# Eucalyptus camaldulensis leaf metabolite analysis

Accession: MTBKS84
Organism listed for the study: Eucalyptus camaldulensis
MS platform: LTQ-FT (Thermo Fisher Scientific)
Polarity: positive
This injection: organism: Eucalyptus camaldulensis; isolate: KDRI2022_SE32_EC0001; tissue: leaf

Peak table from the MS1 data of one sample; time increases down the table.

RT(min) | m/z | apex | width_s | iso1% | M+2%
8.41 | 377.042 | 2.2e4 | 33 | - | -
8.41 | 407.043 | 2.0e4 | 9 | - | -
8.41 | 497.148 | 1.5e4 | 13 | - | -
8.41 | 423.008 | 1.5e4 | 9 | 18 | -
8.41 | 311.995 | 1.3e4 | 59 | - | -
8.49 | 662.214 | 3.9e4 | 38 | - | -
8.49 | 429.026 | 2.2e4 | 34 | - | -
8.54 | 309.999 | 2.9e4 | 8 | - | -
8.54 | 637.018 | 1.1e4 | 30 | - | -
8.57 | 615.036 | 4.4e4 | 26 | 21 | -
8.57 | 423.008 | 1.9e4 | 26 | - | -
8.57 | 379.039 | 1.5e4 | 16 | - | -
8.60 | 215.016 | 1.7e4 | 29 | - | -
8.60 | 210.061 | 1.1e4 | 26 | - | -
8.62 | 308.021 | 1.2e4 | 21 | - | -
8.68 | 309.999 | 2.7e4 | 6 | - | -
8.79 | 215.017 | 1.1e4 | 7 | - | -
8.95 | 309.998 | 2.6e4 | 7 | - | -
9.03 | 379.039 | 1.7e4 | 23 | - | -
9.06 | 309.998 | 2.7e4 | 6 | - | -
9.08 | 235.181 | 4.0e4 | 6 | 19 | -
9.14 | 379.039 | 1.3e4 | 32 | 14 | -
9.30 | 500.104 | 1.5e4 | 45 | - | -
9.55 | 235.181 | 4.6e4 | 21 | - | -
9.58 | 624.235 | 1.7e4 | 7 | - | -
9.64 | 291.105 | 1.5e4 | 7 | - | -
9.67 | 308.089 | 4.3e4 | 6 | - | -
9.67 | 261.094 | 1.4e4 | 8 | - | -
9.69 | 615.036 | 5.9e4 | 6 | - | -
9.69 | 807.064 | 3.3e4 | 6 | - | -
9.69 | 215.016 | 3.0e4 | 8 | - | -
9.69 | 627.036 | 2.9e4 | 5 | - | -
9.69 | 377.042 | 2.1e4 | 20 | - | -
9.69 | 500.119 | 2.0e4 | 5 | - | -
9.69 | 407.032 | 1.4e4 | 5 | - | -
9.69 | 215.013 | 1.1e4 | 11 | - | -
9.72 | 661.114 | 2.7e4 | 8 | 23 | -
9.77 | 380.032 | 2.8e4 | 30 | 20 | -
9.80 | 629.190 | 2.7e4 | 10 | 31 | -
9.80 | 624.235 | 1.8e4 | 11 | 43 | -
